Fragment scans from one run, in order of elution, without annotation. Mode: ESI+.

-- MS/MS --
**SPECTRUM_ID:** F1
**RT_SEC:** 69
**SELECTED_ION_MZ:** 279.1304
#m/e, Int.
134.1155, 285
147.0875, 479
148.9644, 489
166.9783, 575
177.1924, 315
195.1008, 442
203.0533, 369
206.0112, 262
219.0851, 999
221.0357, 411
223.1778, 290
235.2220, 288
244.2406, 558
263.1470, 413

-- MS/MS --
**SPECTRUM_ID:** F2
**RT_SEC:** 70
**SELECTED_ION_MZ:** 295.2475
#m/e, Int.
141.0530, 201
157.0844, 148
169.1330, 173
201.2406, 249
211.0887, 318
239.1091, 645
251.1618, 144
253.0659, 345
254.1254, 234
271.1470, 164
271.8495, 218
276.0901, 131
277.1841, 999
279.2233, 151

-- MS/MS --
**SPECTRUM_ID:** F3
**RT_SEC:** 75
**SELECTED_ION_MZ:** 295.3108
#m/e, Int.
136.0084, 170
211.1775, 528
213.0219, 224
239.0917, 999
242.0536, 188
253.0024, 212
253.1859, 280
267.9745, 341
273.1258, 301
275.2111, 239
276.1386, 901
277.1357, 990
278.2629, 223
278.8792, 166

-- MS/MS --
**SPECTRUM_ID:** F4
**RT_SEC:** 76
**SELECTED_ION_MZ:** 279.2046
#m/e, Int.
105.0837, 255
167.1801, 408
177.1157, 316
180.0542, 547
201.0800, 639
207.9594, 248
218.9854, 999
219.9236, 341
220.8281, 298
243.1870, 470
251.0216, 295
254.8395, 293
260.0226, 387
260.8782, 289

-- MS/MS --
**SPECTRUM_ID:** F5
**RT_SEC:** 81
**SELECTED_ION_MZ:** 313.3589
#m/e, Int.
103.1154, 451
109.1010, 939
137.0531, 420
153.1781, 591
183.1780, 399
187.0220, 615
237.1470, 639
250.0843, 579
253.1171, 741
257.1598, 890
270.9886, 579
296.0244, 868
296.9998, 999
311.7468, 608

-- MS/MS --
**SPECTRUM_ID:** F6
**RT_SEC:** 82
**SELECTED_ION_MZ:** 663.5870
#m/e, Int.
440.1721, 47
495.2320, 144
551.2520, 504
551.4597, 41
552.2389, 166
553.2451, 86
557.7103, 41
588.9542, 60
607.2684, 999
608.2780, 317
625.6655, 53
636.2405, 56
638.5449, 60
639.5939, 45

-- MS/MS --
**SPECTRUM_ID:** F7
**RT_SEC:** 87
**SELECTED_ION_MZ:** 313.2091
#m/e, Int.
185.8968, 255
200.9596, 238
239.2195, 515
254.1616, 387
257.1851, 846
266.0535, 295
279.2274, 225
286.0530, 446
294.1859, 435
294.7596, 302
295.1392, 999
295.9631, 371
296.3528, 250
297.0345, 737

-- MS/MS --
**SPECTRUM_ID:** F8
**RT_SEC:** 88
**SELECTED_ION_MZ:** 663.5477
#m/e, Int.
495.2018, 225
497.2003, 75
551.2305, 821
552.2695, 187
552.5096, 88
607.2631, 999
607.4414, 144
608.2810, 537
609.3295, 123
611.7406, 60
629.1232, 78
634.1158, 55
641.7770, 75
643.7478, 61

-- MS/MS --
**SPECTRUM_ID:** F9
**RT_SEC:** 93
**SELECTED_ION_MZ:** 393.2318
#m/e, Int.
250.9877, 144
261.9142, 148
267.2240, 155
268.1277, 999
269.1358, 419
279.8087, 151
280.2506, 258
309.2915, 155
327.0530, 170
334.9194, 161
371.3394, 147
374.1672, 142
375.1850, 175
376.1422, 195

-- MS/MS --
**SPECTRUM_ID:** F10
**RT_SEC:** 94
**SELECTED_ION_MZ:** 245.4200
#m/e, Int.
117.9591, 75
120.0381, 726
129.9676, 68
137.8970, 103
144.1018, 69
186.9059, 78
188.8339, 127
199.9042, 75
203.2100, 150
203.9268, 77
210.1470, 89
217.1724, 999
218.0821, 208
227.9875, 100

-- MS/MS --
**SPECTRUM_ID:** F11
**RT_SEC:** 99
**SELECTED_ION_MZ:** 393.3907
#m/e, Int.
181.0167, 179
215.1681, 169
251.1331, 214
267.0709, 370
268.1923, 999
269.2429, 325
274.1075, 208
323.2348, 154
334.9563, 161
335.2169, 311
336.1856, 172
370.1272, 175
374.0393, 218
376.2544, 390

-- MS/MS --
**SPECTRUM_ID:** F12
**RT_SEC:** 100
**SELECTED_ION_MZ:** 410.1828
#m/e, Int.
162.1040, 499
163.0027, 219
190.0217, 999
191.1354, 214
227.0709, 200
231.0270, 174
283.2165, 853
284.1202, 182
288.8776, 243
289.1177, 236
368.6903, 234
389.1395, 197
391.2467, 350
391.9163, 359

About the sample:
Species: Fungi
Mass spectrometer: amaZon X
Preparation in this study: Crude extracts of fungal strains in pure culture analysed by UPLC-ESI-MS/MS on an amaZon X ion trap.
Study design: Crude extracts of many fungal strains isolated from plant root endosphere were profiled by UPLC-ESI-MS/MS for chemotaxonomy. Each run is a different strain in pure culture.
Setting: root endosphere isolate
Material: crude extract of pure fungal culture
Method: UPLC-ESI-MS/MS, amaZon X
Title: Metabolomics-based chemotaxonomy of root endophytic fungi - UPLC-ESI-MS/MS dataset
